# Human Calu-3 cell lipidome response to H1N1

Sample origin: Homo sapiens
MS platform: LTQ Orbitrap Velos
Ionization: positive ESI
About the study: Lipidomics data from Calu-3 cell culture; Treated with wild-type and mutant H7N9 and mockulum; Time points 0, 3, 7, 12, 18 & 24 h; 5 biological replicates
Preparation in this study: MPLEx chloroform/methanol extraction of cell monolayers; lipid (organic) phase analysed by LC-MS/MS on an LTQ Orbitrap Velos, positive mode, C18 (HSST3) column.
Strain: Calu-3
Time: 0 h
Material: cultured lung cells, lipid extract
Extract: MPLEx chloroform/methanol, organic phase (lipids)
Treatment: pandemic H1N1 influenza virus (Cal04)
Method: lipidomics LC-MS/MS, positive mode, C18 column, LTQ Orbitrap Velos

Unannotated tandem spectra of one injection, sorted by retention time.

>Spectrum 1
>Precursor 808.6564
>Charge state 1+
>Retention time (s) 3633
264.2649: 999
252.2653: 196
184.0707: 130
628.5938: 128
282.2753: 109
630.6092: 62

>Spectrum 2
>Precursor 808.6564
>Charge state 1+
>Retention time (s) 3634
628.6259: 999
646.6187: 436
630.6559: 118
616.6675: 59

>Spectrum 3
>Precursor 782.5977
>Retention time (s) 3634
264.2648: 999
602.5787: 366
723.5229: 215
252.2652: 169
146.9797: 122
184.0707: 110
604.5939: 109
620.5889: 90
590.5790: 90
282.2751: 84
390.3033: 73
599.4835: 62
577.5546: 62
356.3476: 61

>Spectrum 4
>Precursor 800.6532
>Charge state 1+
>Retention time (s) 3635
184.0040: 999
757.6815: 192
185.0561: 125
659.7350: 123
741.5896: 109
185.9402: 102
593.6200: 77
740.9867: 49
755.6854: 48
615.6446: 47

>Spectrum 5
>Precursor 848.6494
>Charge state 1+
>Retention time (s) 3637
848.6472: 999
184.0708: 605

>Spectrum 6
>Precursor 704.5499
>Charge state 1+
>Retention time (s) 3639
313.2693: 999
184.0706: 176
392.2870: 154
294.3116: 66
341.3001: 53
257.2439: 43

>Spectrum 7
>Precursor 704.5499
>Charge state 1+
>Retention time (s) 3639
392.2599: 999
313.2658: 180
686.5853: 147
364.2696: 68

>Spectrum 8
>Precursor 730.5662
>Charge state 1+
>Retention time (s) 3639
367.3156: 999
339.2847: 355
364.2567: 160
266.2804: 71
392.2872: 54
95.0844: 46
184.0707: 46

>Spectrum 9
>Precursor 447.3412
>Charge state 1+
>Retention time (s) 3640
431.2503: 999
289.0557: 683
438.8742: 327
331.2290: 302
141.0619: 297
343.1855: 229
405.2822: 217
362.4349: 132
133.1624: 131
392.4140: 118
419.4613: 106
293.1890: 88

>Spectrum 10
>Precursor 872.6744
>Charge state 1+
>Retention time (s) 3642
813.5981: 999
464.4237: 778
687.7368: 765
812.5271: 627
184.0235: 571
854.8474: 469
855.6810: 349
492.4318: 298
563.5714: 263
490.3687: 228
768.6969: 176
853.9684: 172
588.3027: 169
829.9559: 151

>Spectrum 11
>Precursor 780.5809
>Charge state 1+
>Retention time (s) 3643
389.2996: 999
392.2871: 180
294.3117: 110
121.0995: 50
95.0843: 50

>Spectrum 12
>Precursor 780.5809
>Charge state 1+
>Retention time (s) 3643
392.2558: 999
389.3557: 440
762.6066: 250
721.6349: 46

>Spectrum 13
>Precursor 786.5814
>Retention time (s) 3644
184.0634: 999
462.2118: 291
548.3909: 211
727.7380: 190
604.6465: 189
624.7269: 188
606.8472: 161
605.7147: 99
662.6094: 95
503.2547: 93
463.5170: 81
460.1944: 79
490.3230: 78
723.7317: 70

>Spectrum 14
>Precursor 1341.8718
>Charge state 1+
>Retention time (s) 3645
1324.2275: 999
947.7209: 617
781.2054: 616
811.8643: 561
1224.5828: 484
1121.8947: 466
772.7924: 450
1190.6395: 434
797.2737: 426
959.0039: 400
1307.0710: 394
736.2142: 392
1055.2228: 374
748.4973: 346

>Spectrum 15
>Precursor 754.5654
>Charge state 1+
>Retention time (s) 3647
363.2845: 999
392.2872: 339
294.3116: 170
271.2384: 160
121.0996: 132
95.0844: 118
391.3155: 118
205.1920: 113
93.0688: 105
129.0529: 97
135.1150: 93
164.0061: 93
107.0842: 91
109.0998: 76

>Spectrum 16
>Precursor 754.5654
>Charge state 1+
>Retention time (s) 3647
392.2677: 999
363.2883: 249
736.6432: 141
613.6202: 73
364.3095: 57
711.5565: 54

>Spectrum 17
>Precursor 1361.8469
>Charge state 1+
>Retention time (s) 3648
1361.8445: 999
996.7175: 122
1158.7677: 35
997.7202: 15
388.1161: 11
550.1663: 10
834.6643: 9
730.2266: 8

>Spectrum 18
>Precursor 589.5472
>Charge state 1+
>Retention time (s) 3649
95.0843: 999
121.0995: 676
109.0997: 617
135.1149: 548
97.1000: 513
93.0687: 445
279.2641: 420
107.0841: 391
97.0636: 305
123.1152: 215
111.1153: 178
307.2957: 175
149.1301: 160
589.5504: 158

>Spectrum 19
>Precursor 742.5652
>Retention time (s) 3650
351.2847: 999
184.0707: 914
683.4887: 754
379.3156: 377
365.3003: 375
537.5167: 303
392.2871: 239
146.9798: 216
742.5648: 182
339.2848: 154
337.2694: 146
259.2385: 140
353.3009: 100
559.4986: 94

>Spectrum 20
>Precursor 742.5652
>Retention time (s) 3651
683.6046: 999
392.2977: 530
378.2931: 171
724.6641: 156
364.2932: 147
351.3371: 110
601.5688: 88
684.5411: 76
404.3340: 69
406.3226: 63
184.0553: 62
365.3576: 53
379.3219: 41
682.5181: 40

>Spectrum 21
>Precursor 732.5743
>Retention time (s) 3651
184.0706: 999
368.3188: 149
340.2878: 141
369.3220: 114
367.3152: 90
339.2842: 83
341.2910: 71

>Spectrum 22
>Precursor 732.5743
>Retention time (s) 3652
365.2568: 999
393.2944: 908
364.2607: 697
392.3061: 588
394.2830: 575
366.2646: 566
714.5980: 558
368.3268: 338
184.0056: 215
340.2709: 212
369.3130: 210
367.3459: 185
339.2815: 141
341.2925: 138

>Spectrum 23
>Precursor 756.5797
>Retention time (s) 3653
390.2988: 999
367.3549: 274
615.6339: 211
738.6641: 151
393.3162: 132
418.3167: 131
392.3168: 109
697.5924: 107
364.3300: 50
394.3245: 45

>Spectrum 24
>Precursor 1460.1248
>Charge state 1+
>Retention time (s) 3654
730.6460: 999
364.3348: 207
392.3527: 183
980.9629: 160
952.9724: 112
367.4332: 70
589.6984: 54
712.6375: 54
339.3354: 51

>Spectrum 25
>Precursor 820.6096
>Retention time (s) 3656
761.6619: 999
184.1715: 42

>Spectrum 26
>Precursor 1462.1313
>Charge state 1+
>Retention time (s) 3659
731.6249: 999
730.5817: 572
732.6731: 500
392.2425: 262
982.9479: 168
590.5681: 164
393.3205: 163
981.9647: 156
364.3633: 116
339.3477: 91
954.8590: 83
589.6040: 80
591.6227: 71
365.3176: 60

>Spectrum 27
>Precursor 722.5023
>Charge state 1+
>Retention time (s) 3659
184.0444: 999
599.6597: 853
577.6895: 825
185.0621: 483
705.6223: 283
704.7522: 210
695.7914: 141
706.6274: 139
259.2322: 129
681.0149: 114
482.4255: 110
663.4482: 110
539.5804: 101
364.2129: 99

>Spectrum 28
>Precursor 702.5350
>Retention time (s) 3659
339.2847: 999
364.2563: 147
266.2804: 115
95.0844: 52
121.0996: 48
135.1150: 48
109.0997: 44

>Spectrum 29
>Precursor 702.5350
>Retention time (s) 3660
364.2229: 999
339.2579: 237
684.5542: 219

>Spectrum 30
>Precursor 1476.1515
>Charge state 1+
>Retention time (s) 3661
605.6593: 999
746.6907: 757
392.3358: 221
730.7365: 184
996.8815: 150
774.7837: 114
772.8327: 69
968.8135: 54
1457.6996: 49
1414.6536: 46
744.6559: 43
1101.1917: 42

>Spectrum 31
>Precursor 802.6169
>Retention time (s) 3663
759.6771: 999
184.0403: 819
661.6564: 123
509.4660: 104
414.2947: 83
617.7009: 57

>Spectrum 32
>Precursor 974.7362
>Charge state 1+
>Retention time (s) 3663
632.6246: 999
284.2905: 171
184.0701: 95
302.3020: 76
834.4800: 59
266.2791: 55
890.3969: 55
492.9561: 48
613.4396: 45
736.8042: 44
712.0879: 43
211.1496: 42
601.6709: 41

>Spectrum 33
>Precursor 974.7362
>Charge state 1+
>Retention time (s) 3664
650.6797: 999
957.0923: 265
812.6127: 205
919.6045: 203
932.6111: 115
914.7225: 102
834.5817: 63
605.7894: 57
852.5972: 54
631.6344: 52
956.2554: 49
939.9001: 49
785.1820: 48
673.6395: 45

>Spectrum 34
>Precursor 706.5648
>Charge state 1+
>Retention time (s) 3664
184.0706: 999
565.5472: 234
314.2729: 178
313.2692: 129
315.2758: 104
282.2746: 40

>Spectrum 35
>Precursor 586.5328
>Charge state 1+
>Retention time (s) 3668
551.4920: 999
313.1840: 982
569.5558: 866
568.3806: 261
528.1082: 118
526.1985: 60
509.2937: 54
577.9598: 50
261.2761: 45

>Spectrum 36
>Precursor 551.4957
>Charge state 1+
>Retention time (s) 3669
551.4953: 999
95.0844: 449
109.0998: 328
239.2335: 262
123.1153: 202
97.1000: 149
137.1306: 92
111.1154: 55
495.2594: 50
151.1461: 50
221.2233: 47
125.1309: 35
165.1615: 27
439.1957: 21

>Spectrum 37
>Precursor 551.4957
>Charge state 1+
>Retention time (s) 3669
239.1754: 999
495.2737: 98
221.2461: 91
137.0951: 70
123.1408: 48
165.0673: 43

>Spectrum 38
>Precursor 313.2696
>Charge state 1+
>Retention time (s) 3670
313.2694: 999
257.2439: 138
95.0844: 124
109.0998: 90
123.1152: 48
239.2334: 46
97.1000: 37
137.1305: 22
103.0740: 16
111.1154: 13
221.2232: 11
117.0896: 9
125.1310: 8
165.1613: 8

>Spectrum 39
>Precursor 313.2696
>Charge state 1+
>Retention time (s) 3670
257.2430: 999
239.2176: 790
95.1033: 199
109.1055: 146
81.0446: 138
221.2649: 112
83.0947: 110
97.1242: 106
257.8796: 66
165.1858: 58
111.1358: 53
103.0737: 50
151.1585: 49

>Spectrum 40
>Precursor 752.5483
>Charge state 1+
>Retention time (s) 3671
164.0061: 999
709.5046: 964
120.9645: 636
307.2953: 433
589.5469: 328
441.2315: 301
611.5289: 297
361.2691: 190
145.9958: 140
121.0996: 137
95.0844: 129
135.1150: 120
109.0998: 109
752.5458: 103

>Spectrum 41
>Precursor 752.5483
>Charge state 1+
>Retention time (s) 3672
709.5767: 999
710.5878: 130
392.3303: 103
414.3138: 101
611.6306: 46

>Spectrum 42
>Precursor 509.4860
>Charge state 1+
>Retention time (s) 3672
509.4866: 999
95.0844: 416
211.2023: 415
109.0997: 290
97.1001: 199
269.2432: 189
111.1154: 186
123.1153: 174
229.2131: 144
450.9713: 131
99.1157: 115
137.1307: 113
113.1312: 94
131.8404: 31

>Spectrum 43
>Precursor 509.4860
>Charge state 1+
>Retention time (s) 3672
453.2172: 999
454.0828: 322
223.0984: 177
479.4638: 165
490.2509: 154
507.1471: 140
183.2268: 121
281.2864: 101
451.0310: 95
277.0843: 92

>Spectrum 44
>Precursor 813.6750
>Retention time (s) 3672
183.9673: 999
489.2733: 268
795.8643: 210
207.9183: 119
715.6562: 115
754.5531: 104
726.7158: 88
488.3415: 83
184.9721: 63
606.6815: 61
753.5640: 45
628.7352: 44
627.5577: 43
517.2865: 42

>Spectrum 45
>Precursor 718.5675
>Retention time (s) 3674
184.0237: 999
700.3069: 82
478.3779: 62
577.7001: 44

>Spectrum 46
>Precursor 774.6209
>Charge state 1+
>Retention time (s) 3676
184.0157: 999
774.6312: 419
185.0820: 187
186.0400: 81
731.6104: 48

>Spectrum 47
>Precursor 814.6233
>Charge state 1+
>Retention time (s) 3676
184.0203: 999
185.1127: 122
797.9049: 44

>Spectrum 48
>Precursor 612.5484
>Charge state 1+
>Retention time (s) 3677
264.2647: 999
357.0631: 135
355.0649: 85
356.0653: 57
149.0429: 50
285.0055: 45
221.0804: 45

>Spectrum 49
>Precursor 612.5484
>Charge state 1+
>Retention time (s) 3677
264.2624: 999
357.0729: 150
595.5753: 126
577.6385: 114
355.0591: 106
313.3159: 102
339.2776: 96
594.6546: 91
356.1725: 71
366.4231: 56
556.4332: 42

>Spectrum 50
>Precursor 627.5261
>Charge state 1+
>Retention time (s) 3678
311.2325: 999
627.5247: 736
293.2223: 426
269.2226: 243
283.2379: 147
227.1761: 144
213.1607: 118
385.2689: 89
329.2430: 87
175.1455: 81
199.1449: 78
201.1606: 71
211.1452: 70
173.1300: 69

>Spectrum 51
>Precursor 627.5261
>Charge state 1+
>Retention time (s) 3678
311.2039: 999
609.5475: 856
341.2784: 407
385.3040: 385
293.1737: 343
387.3388: 217
269.1900: 168
283.2763: 60
227.1555: 59
329.1829: 51

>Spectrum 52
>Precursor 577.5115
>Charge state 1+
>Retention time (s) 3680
577.5104: 999
95.0843: 509
109.0998: 365
97.0999: 232
265.2488: 190
123.1152: 169
121.0995: 158
135.1149: 148
239.2332: 130
111.1154: 102
137.1305: 86
247.2385: 85
149.1303: 80
151.1459: 56

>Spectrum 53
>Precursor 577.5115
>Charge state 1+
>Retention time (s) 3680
265.2350: 999
239.2036: 495
321.3463: 224
247.2250: 210
313.3572: 195
221.2352: 92
503.6106: 85
165.1454: 68
303.3515: 55
123.0738: 51
151.1928: 46
135.0445: 45
211.1033: 40

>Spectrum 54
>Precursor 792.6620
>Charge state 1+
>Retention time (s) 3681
264.2649: 999
252.2653: 124
282.2752: 119
184.0707: 45
614.6146: 45

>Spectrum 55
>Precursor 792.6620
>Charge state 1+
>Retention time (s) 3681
612.6390: 999
264.2520: 436
630.6631: 310
614.6453: 133
600.6869: 40

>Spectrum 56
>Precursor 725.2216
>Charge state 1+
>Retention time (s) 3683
364.3125: 999
707.4893: 797
365.3019: 584
666.5802: 577
682.6608: 400
361.2872: 397
681.5294: 323
362.2828: 322
667.4490: 210
627.6281: 175
668.3761: 150
578.6897: 148
708.6655: 137
600.5794: 103

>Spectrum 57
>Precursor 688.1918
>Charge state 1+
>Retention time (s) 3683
361.0213: 999
343.0108: 739
357.0631: 671
149.0428: 514
363.0193: 414
362.0215: 414
223.0773: 382
221.0812: 378
431.0800: 363
360.0235: 349
359.0274: 333
225.0399: 320
345.0096: 300
344.0111: 289

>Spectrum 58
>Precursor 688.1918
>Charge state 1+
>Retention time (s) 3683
431.0708: 999
433.2858: 932
432.2574: 561
670.9936: 543
343.0500: 368
430.1349: 364
342.0249: 328
356.0734: 301
429.2847: 276
434.1681: 269
524.7745: 268
358.2373: 261
613.8102: 258
626.4656: 246

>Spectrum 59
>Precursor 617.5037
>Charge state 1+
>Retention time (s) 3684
617.5018: 999
313.2689: 298
339.2841: 181
97.0999: 64
95.0843: 58
335.2496: 45
361.2659: 42
109.0999: 36
111.1159: 24
121.0994: 22
123.1147: 22
257.2428: 17
135.1151: 15
175.9131: 13

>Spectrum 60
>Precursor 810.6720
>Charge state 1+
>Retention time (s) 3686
184.0706: 999
146.9796: 228
627.5203: 139
605.5409: 90
